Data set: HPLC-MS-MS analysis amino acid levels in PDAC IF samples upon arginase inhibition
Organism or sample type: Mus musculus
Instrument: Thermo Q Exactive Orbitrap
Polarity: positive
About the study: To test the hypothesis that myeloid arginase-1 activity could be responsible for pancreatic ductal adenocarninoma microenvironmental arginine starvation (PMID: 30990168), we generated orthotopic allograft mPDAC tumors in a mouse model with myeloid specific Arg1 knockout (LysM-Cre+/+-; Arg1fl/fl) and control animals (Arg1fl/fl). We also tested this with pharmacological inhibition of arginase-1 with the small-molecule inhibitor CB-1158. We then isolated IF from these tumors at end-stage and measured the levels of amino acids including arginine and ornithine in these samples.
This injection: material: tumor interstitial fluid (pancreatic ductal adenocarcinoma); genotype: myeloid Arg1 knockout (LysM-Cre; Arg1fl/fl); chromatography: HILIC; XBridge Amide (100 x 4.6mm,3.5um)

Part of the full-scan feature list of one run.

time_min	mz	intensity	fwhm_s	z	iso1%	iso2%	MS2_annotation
8.89	90.055	1.3e7	16	-	-	-
8.89	76.039	1.0e7	9	-	-	-
8.91	76.076	3.5e7	10	1	3	-
8.91	136.062	8.6e5	19	-	-	-
8.94	151.144	8.4e7	13	1	6	-
8.94	185.032	1.2e6	19	-	-	-
8.96	156.077	3.9e7	7	1	6	1	C6H9N3O2 [M+H]+
8.96	165.088	3.7e7	9	-	-	-
8.96	106.050	4.0e6	6	-	-	-	C3H7NO3 [M+H]+
8.96	170.092	3.2e6	22	1	8	-
8.96	254.019	2.7e6	14	1	6	8
8.96	173.021	2.7e6	13	1	4	-
8.96	118.079	1.7e6	10	-	-	-
8.96	361.231	1.4e6	9	-	-	-
8.96	396.174	1.3e6	7	-	-	-
8.96	160.126	1.3e6	9	-	-	-
8.99	181.119	9.8e7	11	1	1	1
8.99	164.093	2.4e7	11	1	1	1
8.99	176.103	1.4e7	11	1	6	-
8.99	159.076	3.4e6	11	1	8	4
8.99	203.101	3.1e6	10	-	-	-
8.99	180.116	3.1e6	10	-	-	-
8.99	182.116	1.2e6	11	-	-	-
8.99	110.071	1.1e6	11	1	6	-
8.99	117.084	1.1e6	11	-	-	-
9.01	160.133	2.0e8	11	1	8	-	C8H18NO2+
9.01	133.061	1.4e7	11	1	4	-
9.03	219.075	4.0e7	9	1	1	6
9.03	104.107	2.7e7	10	-	-	-
9.03	106.050	5.4e6	6	1	3	-	C3H7NO3 [M+H]+
9.03	214.058	5.4e6	7	1	5	-
9.03	118.086	4.3e6	23	-	-	-	C5H12NO2+
9.03	110.057	3.0e6	12	-	-	-
9.03	194.032	1.4e6	9	1	7	8
9.03	218.072	1.2e6	9	-	-	-
9.03	325.042	1.2e6	13	1	10	-
9.03	204.123	1.1e6	7	-	-	-
9.06	146.165	1.7e6	7	1	6	-
9.06	120.103	1.5e6	16	-	-	-
9.06	203.044	1.4e6	9	-	-	-
9.06	74.078	8.7e5	16	-	-	-
9.08	104.107	2.1e7	7	-	-	-
9.08	74.060	1.7e6	19	1	3	-
9.08	114.031	1.5e6	10	-	-	-
9.08	156.042	1.3e6	9	-	-	-
9.11	136.940	7.1e7	6	-	-	-
9.11	198.089	7.2e6	6	1	7	6
9.11	257.031	4.9e6	9	-	-	-
9.11	176.875	3.8e6	4	-	-	-
9.11	181.961	1.9e6	10	-	-	-
9.11	248.932	1.5e6	13	-	-	-
9.11	208.972	1.1e6	10	-	-	-
9.11	246.917	1.1e6	13	-	-	-
9.11	185.968	9.7e5	10	-	-	-
9.18	166.950	6.4e6	9	-	-	-
9.18	94.930	3.7e6	14	-	-	-
9.18	112.896	3.3e6	17	-	-	-
9.18	212.842	2.1e6	10	-	-	-
9.18	174.886	1.6e6	9	-	-	-
9.18	479.055	1.3e6	10	1	13	13
9.18	114.893	1.0e6	16	-	-	-
9.18	151.951	9.2e5	16	-	-	-
9.20	176.875	8.4e6	12	1	1	21
9.20	290.883	1.7e6	12	-	-	-
9.20	136.934	1.3e6	17	-	-	-
9.20	372.828	8.9e5	12	-	-	-
9.20	62.060	8.6e5	34	-	-	-
9.25	79.990	1.8e7	10	1	2	9
9.25	166.951	6.2e6	9	1	4	13
9.25	122.924	1.8e6	17	-	-	-
9.25	318.878	1.8e6	12	1	6	28
9.25	220.901	1.4e6	13	-	-	-
9.25	308.849	9.7e5	12	-	-	-
9.27	136.940	2.1e8	16	1	2	15
9.27	234.917	1.0e8	13	1	4	21
9.27	332.894	5.7e7	12	1	6	28
9.27	430.870	1.4e7	10	1	8	32
9.27	336.889	1.6e6	12	-	-	-
9.27	238.913	1.5e6	13	1	3	-
9.27	140.936	1.0e6	17	-	-	-
9.27	165.966	9.9e5	16	-	-	-
9.32	79.990	1.6e7	17	1	3	10
9.32	414.896	1.3e7	9	1	8	25
9.32	104.992	8.7e6	4	-	-	-
9.32	274.909	1.4e6	10	-	-	-
9.32	302.904	1.2e6	10	-	-	-
9.35	218.943	8.0e7	11	1	4	14
9.35	316.920	4.6e7	10	1	6	21
9.35	64.016	1.4e7	6	-	-	-
9.35	496.899	4.8e6	9	1	6	7
9.35	160.901	3.5e6	10	-	-	-
9.35	340.881	8.8e5	10	-	-	-
9.37	64.016	1.9e7	6	-	-	-
9.37	398.922	1.8e7	10	1	9	19
9.37	150.977	1.9e6	16	1	4	-
9.37	258.935	1.2e6	10	-	-	-
9.39	300.946	6.5e7	11	1	7	13
9.39	480.925	1.0e7	9	1	12	20
9.39	286.930	1.4e6	11	1	9	15
9.39	324.907	1.2e6	11	-	-	-
9.42	202.969	7.8e7	25	1	5	7
9.42	120.966	5.1e7	21	1	2	7
9.42	382.948	2.9e7	11	1	8	13
9.42	464.951	1.6e7	13	1	11	14
9.42	105.042	1.5e7	7	-	-	-
9.42	83.060	2.6e6	21	-	-	-
9.42	161.993	1.6e6	18	-	-	-
9.42	180.987	8.7e5	20	-	-	-
9.49	270.956	2.0e6	24	1	7	8
9.51	284.972	1.0e8	27	1	6	7
9.51	366.975	4.6e7	28	1	8	6
9.53	64.016	5.3e7	11	-	-	-
9.56	448.978	2.8e7	23	1	10	6
9.56	186.986	1.4e6	11	-	-	-
9.56	187.002	1.1e6	51	-	-	-
9.56	186.984	9.5e5	14	-	-	-
9.56	104.988	9.4e5	13	-	-	-
9.56	390.936	9.4e5	20	-	-	-
9.56	217.006	9.0e5	52	-	-	-
9.58	135.003	4.0e6	58	-	-	-
9.58	172.980	1.2e6	49	-	-	-
9.58	336.985	1.2e6	42	-	-	-
9.58	269.013	1.2e6	21	-	-	-
9.58	187.004	1.1e6	10	-	-	-
9.60	104.992	1.6e8	14	-	-	-
9.63	352.004	6.9e6	46	1	20	-
9.63	268.993	3.9e6	18	-	-	-
9.63	254.983	3.8e6	42	-	-	-
9.63	186.987	1.8e6	43	-	-	-
9.63	268.983	1.7e6	48	-	-	-
9.63	188.999	1.7e6	51	-	-	-
9.63	299.008	1.2e6	42	-	-	-
9.65	64.016	6.5e7	6	1	2	-
9.65	146.019	3.6e7	18	-	-	-
9.65	105.042	2.7e7	15	1	4	-
9.70	228.022	3.4e6	43	-	-	-
9.70	268.986	2.0e6	46	-	-	-
9.70	186.988	1.9e6	41	-	-	-
9.72	83.060	2.6e6	7	-	-	-
9.75	105.995	3.9e6	52	-	-	-
9.75	165.013	2.4e6	56	1	6	-
9.75	269.013	1.2e6	18	-	-	-
9.75	104.996	1.0e6	39	-	-	-
9.75	90.977	9.6e5	53	-	-	-
9.77	64.016	5.9e7	15	-	-	-
9.84	351.001	8.3e7	48	-	-	-
9.84	270.001	1.4e7	48	1	17	-
9.84	244.954	1.5e6	56	-	-	-
9.89	147.022	1.6e6	55	-	-	-
9.91	433.004	4.8e7	46	1	11	2
9.91	104.988	1.3e6	28	-	-	-
9.93	186.995	2.2e8	51	1	4	-
9.93	268.998	2.1e8	49	-	-	-
9.93	64.016	5.1e7	10	-	-	-
9.93	164.930	2.4e6	58	-	-	-
9.93	246.933	1.2e6	54	-	-	-
9.93	328.935	1.2e6	49	-	-	-
9.96	104.992	1.7e8	6	-	-	-
9.98	289.975	1.6e6	38	-	-	-
10.00	207.972	3.2e6	42	1	3	-
10.00	371.978	1.3e6	38	-	-	-
10.00	453.981	9.0e5	34	-	-	-
10.03	104.992	1.5e8	7	-	-	-
10.05	83.060	3.1e6	27	-	-	-
10.07	164.008	2.7e6	20	-	-	-
10.21	105.042	1.6e7	6	-	-	-
10.21	142.948	2.1e6	65	-	-	-
10.21	186.988	1.2e6	11	-	-	-
10.24	64.016	4.5e7	18	-	-	-
10.24	185.990	4.4e6	45	-	-	-
10.24	164.008	3.5e6	14	-	-	-
10.24	456.965	1.1e6	42	1	11	-
10.33	292.959	6.3e6	38	-	-	-
10.33	374.962	2.9e6	38	-	-	-
10.33	62.982	1.7e6	13	-	-	-
10.35	226.988	8.0e6	35	1	4	-
10.35	308.933	1.7e6	38	1	6	6
10.35	118.086	1.4e6	7	-	-	-	C5H12NO2+
10.35	474.046	9.9e5	17	1	20	-
10.35	270.977	9.7e5	24	-	-	-
10.38	128.953	1.4e7	27	1	1	1
10.38	242.961	2.2e6	24	1	5	6
10.38	392.043	1.9e6	17	1	11	-
10.38	106.971	8.7e5	22	-	-	-
10.43	62.982	1.6e6	12	-	-	-
10.45	228.037	6.0e6	20	-	-	-
10.45	144.927	4.4e6	19	-	-	-
10.45	310.040	3.9e6	20	1	7	-
10.45	83.060	3.3e6	19	-	-	-
10.45	288.058	3.0e6	20	1	7	-
10.47	64.016	1.9e7	9	-	-	-
10.47	326.013	9.5e5	21	1	5	6
10.50	206.055	2.5e7	29	1	5	1
10.50	78.956	1.4e6	17	-	-	-
10.53	244.011	1.6e6	24	1	5	7
10.55	74.060	1.2e6	96	-	-	-
10.55	126.102	1.1e6	10	1	6	-
10.57	112.087	7.0e6	13	1	5	-
10.57	114.066	2.3e6	226	-	-	-
10.60	142.026	7.4e6	49	1	2	1
